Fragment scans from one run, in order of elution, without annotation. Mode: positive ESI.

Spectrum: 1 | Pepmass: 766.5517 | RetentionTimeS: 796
280.2628|2 319.1081|4 375.1715|100 431.2335|79 487.2964|20 668.4756|2

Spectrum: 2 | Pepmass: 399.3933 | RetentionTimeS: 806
98.9838|3 101.0958|9 124.9995|3 143.0102|13 199.0728|100 200.2018|2 225.0884|2 243.0981|4
299.1613|35 381.2067|1

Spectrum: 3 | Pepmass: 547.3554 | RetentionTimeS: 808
207.9241|5 249.8968|5 362.4330|5 431.3669|3 462.1213|4 487.2108|100 488.2199|9 529.3697|15
530.3994|11 538.6323|11

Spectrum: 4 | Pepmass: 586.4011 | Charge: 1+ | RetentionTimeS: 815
195.1036|45 387.3140|71 419.3214|24 431.3197|24 475.4758|39 487.4028|100 526.5775|33 544.2263|44
568.5592|31 569.4139|93

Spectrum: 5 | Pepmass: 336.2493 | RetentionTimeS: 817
164.1499|4 165.0950|7 180.1371|5 194.1435|14 206.0865|37 208.1295|21 220.1376|100 291.2521|11
318.2513|79 319.3976|10

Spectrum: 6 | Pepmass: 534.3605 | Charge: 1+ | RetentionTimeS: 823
195.0023|5 375.1713|16 376.1747|76 377.1779|87 431.2327|5 432.2373|47 433.2404|100 488.3028|5
489.3030|53 534.3526|8

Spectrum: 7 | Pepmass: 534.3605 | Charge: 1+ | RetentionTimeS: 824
376.2288|2 377.2625|1 431.2770|2 432.2448|10 433.2569|19 487.3952|2 488.4066|19 489.3158|100
490.1077|1 516.5688|1

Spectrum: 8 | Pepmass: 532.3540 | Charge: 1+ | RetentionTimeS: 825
195.0016|3 320.1132|3 375.1720|50 376.1750|100 431.2332|25 432.2374|95 453.1441|2 482.9372|2
487.2970|5 488.3008|43

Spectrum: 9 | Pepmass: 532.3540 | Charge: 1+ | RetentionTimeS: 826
375.3475|1 376.2364|1 431.3151|14 432.2995|26 487.4021|38 488.3864|100

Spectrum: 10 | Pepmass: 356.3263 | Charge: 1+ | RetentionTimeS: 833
101.0339|78 123.1345|80 146.9705|100 196.0380|90 307.3530|79 323.0184|78

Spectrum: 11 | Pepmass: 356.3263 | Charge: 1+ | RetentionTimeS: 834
199.1251|14 255.2116|9 256.1669|46 298.2415|12 300.2234|10 311.2340|14 313.2184|44 318.3352|50
338.3668|100 339.3789|29

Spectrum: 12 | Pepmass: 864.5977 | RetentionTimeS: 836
509.5101|40 567.4631|61 582.2957|28 673.9207|29 679.6820|100 732.5385|30 763.6658|52 770.4023|27
777.7009|70 806.6528|54

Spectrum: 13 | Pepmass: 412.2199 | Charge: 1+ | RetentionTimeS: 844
257.0893|6 271.0922|3 298.0797|4 313.1520|17 328.1621|2 355.1499|100 356.1576|55 369.2146|2
412.2198|20

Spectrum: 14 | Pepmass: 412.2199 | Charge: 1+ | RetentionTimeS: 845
313.2075|7 355.1168|36 356.1493|100 357.1992|11 367.3480|1 369.2549|16 370.3211|1 394.3376|6
395.3074|4 403.3050|2

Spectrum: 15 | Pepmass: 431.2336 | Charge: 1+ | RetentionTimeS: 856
98.9837|35 126.1059|2 128.9532|3 146.9814|3 208.9528|9 210.9493|2 263.0460|9 319.1087|55
343.0148|4 375.1714|100

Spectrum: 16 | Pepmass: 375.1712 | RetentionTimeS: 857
128.9535|1 263.0462|26 319.1087|100 375.1714|96

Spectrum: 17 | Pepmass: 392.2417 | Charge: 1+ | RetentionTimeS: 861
187.1572|2 222.1235|2 306.1808|17 307.1842|53 308.1864|100 309.1684|2 311.0381|2 327.0702|2
374.2419|4 392.2442|80

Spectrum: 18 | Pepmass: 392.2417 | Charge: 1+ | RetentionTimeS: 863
289.1560|4 290.1369|12 306.1484|7 307.1718|22 308.1874|48 309.1627|4 364.2354|2 374.2367|100

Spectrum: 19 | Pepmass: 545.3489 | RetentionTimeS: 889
266.1853|25 282.0904|46 431.4087|27 443.2940|24 487.2921|38 489.2131|35 501.1049|21 502.0211|34
527.5204|100 528.5070|74

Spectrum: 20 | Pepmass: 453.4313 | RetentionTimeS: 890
209.1604|3 226.1358|33 227.1092|100 228.1157|37 235.0635|3 312.2412|10 321.3440|3 393.3368|5
435.4310|23 436.4375|9

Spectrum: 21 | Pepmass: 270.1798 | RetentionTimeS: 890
91.9758|1 95.0851|1 109.1017|1 150.1343|1 205.7807|1 217.1943|1 229.9239|2 270.1804|100

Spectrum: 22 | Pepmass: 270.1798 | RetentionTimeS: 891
123.0337|16 129.1695|8 133.0442|9 165.1346|10 171.1510|10 192.2038|8 217.2074|18 228.1429|11
235.2222|45 253.2164|100

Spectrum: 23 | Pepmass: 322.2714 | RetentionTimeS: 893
184.0280|13 198.1691|9 207.1304|8 224.2442|7 263.2224|13 287.2412|20 290.2602|7 304.2557|100
305.3307|75 306.2793|8

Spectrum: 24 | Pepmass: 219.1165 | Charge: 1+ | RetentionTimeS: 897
90.9819|100 121.1058|10 123.0970|12 135.0783|29 140.9623|36 149.0575|21 163.1817|11 191.0600|19
201.0584|30 202.1754|9

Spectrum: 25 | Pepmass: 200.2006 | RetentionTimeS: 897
102.0912|1 200.2009|100

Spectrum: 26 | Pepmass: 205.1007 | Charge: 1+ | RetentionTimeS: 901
135.0374|43 143.1026|40 146.9880|61 149.1411|95 161.0344|39 163.0320|100 177.1244|51 187.1750|57
188.0975|29 200.0789|99

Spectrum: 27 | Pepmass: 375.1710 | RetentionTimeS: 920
263.0464|25 319.1089|100 375.1717|98

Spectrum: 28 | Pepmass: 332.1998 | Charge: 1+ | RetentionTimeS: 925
149.0646|21 165.0821|22 233.0901|30 243.2502|17 250.1662|20 272.0063|29 287.3476|30 297.2209|48
314.3171|72 315.2841|100

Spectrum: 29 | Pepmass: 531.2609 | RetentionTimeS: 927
306.2996|37 393.2346|81 407.4428|56 433.2953|34 471.3071|100 475.2156|30 487.9261|33 513.1099|61
514.0632|50 523.2287|69

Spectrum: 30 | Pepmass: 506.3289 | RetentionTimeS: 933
128.9529|4 155.0102|3 320.1144|9 321.1153|8 375.1703|10 376.1749|61 377.1778|100 432.2361|19
433.2400|53 489.3027|14

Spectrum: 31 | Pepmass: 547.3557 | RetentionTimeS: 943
208.0496|9 431.4359|4 460.4235|4 486.4861|3 487.3932|79 488.4594|8 505.2856|25 528.8148|3
529.4818|10 530.4454|100

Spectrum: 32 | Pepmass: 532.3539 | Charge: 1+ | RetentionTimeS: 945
229.9181|2 319.1083|5 320.1135|4 375.1716|52 376.1752|100 431.2339|30 432.2377|99 487.2998|4
488.3005|41 532.3553|12

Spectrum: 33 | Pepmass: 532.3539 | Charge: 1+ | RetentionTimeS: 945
375.1717|1 376.2313|2 431.2462|10 432.2397|25 487.2786|26 488.3091|100

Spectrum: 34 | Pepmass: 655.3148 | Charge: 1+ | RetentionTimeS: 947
181.0261|7 227.0470|2 231.0780|2 283.1093|8 313.1199|23 369.1825|41 487.1283|11 543.1906|93
599.2529|100 655.3154|34

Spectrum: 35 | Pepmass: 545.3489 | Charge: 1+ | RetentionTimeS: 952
184.0292|100 185.0507|28 432.3637|4 485.1551|4 489.2602|7 510.0742|2 526.8055|19 527.5080|66
528.5397|4

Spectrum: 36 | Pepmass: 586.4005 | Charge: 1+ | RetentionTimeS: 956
387.3764|10 431.3293|8 487.3178|100 526.2932|41 527.3201|6 544.3613|8 545.3409|9 563.7333|10
568.5482|22 569.5260|24

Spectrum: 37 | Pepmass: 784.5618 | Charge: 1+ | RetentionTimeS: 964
263.2368|51 280.2624|37 299.1405|39 337.1194|100 375.1722|75 431.2359|34 549.3667|24 566.3967|30
599.3542|22 655.4121|26

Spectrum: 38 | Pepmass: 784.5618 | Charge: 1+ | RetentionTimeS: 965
245.1105|5 280.1983|12 281.2638|7 298.2395|100 431.3223|6 487.3156|32 728.5633|47 729.1910|2
766.5446|53 767.5652|3

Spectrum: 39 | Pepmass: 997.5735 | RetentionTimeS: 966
489.3522|5 498.1960|4 509.3225|41 510.3732|100 511.3924|44 772.1960|3 893.5189|3 899.3912|3
953.1246|4 980.6797|12

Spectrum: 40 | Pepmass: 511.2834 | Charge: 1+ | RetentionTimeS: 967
174.0951|14 227.2702|8 379.3281|10 451.3759|14 453.5025|36 454.4037|100 455.2345|37 466.4743|16
493.4606|22 494.4222|8

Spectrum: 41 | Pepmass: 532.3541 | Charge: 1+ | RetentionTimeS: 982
319.1089|3 375.1715|100 431.2338|88 487.2967|31 532.3539|5

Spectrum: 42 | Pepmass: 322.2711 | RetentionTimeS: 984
137.1396|8 198.9387|8 224.1777|7 263.1965|12 266.2068|8 267.1868|7 287.2532|15 294.3017|17
304.2558|91 305.2195|100

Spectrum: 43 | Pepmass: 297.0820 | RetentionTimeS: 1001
175.0459|2 181.0907|2 193.1216|1 219.0680|16 225.1151|2 234.2704|1 261.2123|2 262.2366|2
279.1824|25 281.0256|100

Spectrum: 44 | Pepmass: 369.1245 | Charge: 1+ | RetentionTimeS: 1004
279.2984|22 291.1504|25 297.2369|70 309.1191|8 313.1614|19 315.2602|22 327.1675|11 341.3448|8
351.3119|100 352.2803|13

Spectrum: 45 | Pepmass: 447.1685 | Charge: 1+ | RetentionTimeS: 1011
215.1599|10 223.0678|7 259.1029|8 271.2102|21 279.0778|21 289.1949|7 335.1977|100 391.1376|80
429.3365|12 431.0551|13

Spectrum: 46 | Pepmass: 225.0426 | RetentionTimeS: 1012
71.1007|11 95.1251|8 123.1007|24 138.9943|8 165.0361|10 169.1218|8 183.0531|13 207.2148|100
208.1156|21 209.0464|13

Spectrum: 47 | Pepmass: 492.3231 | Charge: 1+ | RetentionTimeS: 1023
195.1099|4 255.8289|2 379.3795|4 380.3255|6 393.0165|2 419.3603|2 447.3036|12 457.4382|1
475.3977|100 483.9650|5

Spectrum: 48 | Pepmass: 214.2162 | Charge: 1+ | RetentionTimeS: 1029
70.0167|15 81.0998|13 114.1456|53 116.0175|21 128.1410|23 158.1499|100 172.1240|89 173.1801|17
179.1014|40 197.1113|92

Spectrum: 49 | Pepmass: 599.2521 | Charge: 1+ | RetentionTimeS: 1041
175.0150|4 181.0260|6 184.0732|12 227.0465|6 283.1088|9 313.1195|52 369.1822|22 487.1285|17
543.1901|100 599.2518|33

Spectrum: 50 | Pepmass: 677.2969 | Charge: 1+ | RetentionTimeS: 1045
128.9536|5 152.9956|3 275.1751|3 301.1207|3 408.3862|3 409.1740|31 446.8751|3 471.1326|9
621.2339|30 677.2972|100

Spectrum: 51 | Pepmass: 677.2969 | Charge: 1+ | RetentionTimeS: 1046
319.3690|52 334.2858|55 380.3257|66 565.8588|44 590.6078|42 592.5880|82 619.5555|54 621.3472|100
659.5344|94 660.5117|80

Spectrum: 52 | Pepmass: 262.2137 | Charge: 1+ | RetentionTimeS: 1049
135.0798|1 149.0595|7 150.0632|2 177.0883|1 187.1123|1 191.1059|1 192.1089|1 244.1795|3
245.2263|1 262.2137|100

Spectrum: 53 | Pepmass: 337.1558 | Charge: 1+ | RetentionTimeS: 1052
95.0848|2 101.1386|1 109.1004|3 123.0806|2 123.1170|4 305.2720|1 319.2626|3 322.2308|2
322.2654|1 337.1552|100

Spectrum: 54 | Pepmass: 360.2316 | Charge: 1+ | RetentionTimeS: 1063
137.1051|13 267.3349|12 299.2029|13 300.3038|23 302.2550|29 304.1975|21 315.3911|11 324.3508|29
342.3140|100 343.2880|59

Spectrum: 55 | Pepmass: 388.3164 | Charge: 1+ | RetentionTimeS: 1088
169.1108|12 219.1863|12 269.3389|41 304.2317|13 328.3530|22 332.2007|11 343.3690|42 352.3907|15
370.4049|47 371.3172|100

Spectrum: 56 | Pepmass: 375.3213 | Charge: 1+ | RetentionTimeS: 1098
106.9957|39 125.0769|30 135.0114|60 142.0847|39 172.0359|100 188.1012|74 291.1910|38 316.1877|36
319.1285|76 357.2679|52

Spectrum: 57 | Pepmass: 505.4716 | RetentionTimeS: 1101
106.0717|6 128.9534|5 180.0880|6 206.9769|13 307.1734|6 355.7232|6 363.2911|11 364.2921|100
376.1747|6 413.4223|6

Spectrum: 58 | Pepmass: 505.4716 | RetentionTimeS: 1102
243.2559|6 261.3205|18 278.1962|87 363.4436|9 364.3510|100 445.4091|6 459.3620|6 487.3993|36
488.4148|45 489.2375|5

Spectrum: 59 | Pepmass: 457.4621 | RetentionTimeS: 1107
128.9537|9 150.8072|8 226.7393|6 228.2316|57 229.2357|100 230.2381|50 234.2054|6 421.7421|6
453.7608|7

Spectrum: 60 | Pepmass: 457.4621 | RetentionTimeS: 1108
228.2188|58 229.2128|100 230.2203|62

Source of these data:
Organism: Homo sapiens
Mass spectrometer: LTQ Orbitrap Velos
Method: lipidomics, positive mode
Treatment: MERS-CoV delta16 mutant infection
Material: Calu-3 2B4 cells
Time: 7 hours
Data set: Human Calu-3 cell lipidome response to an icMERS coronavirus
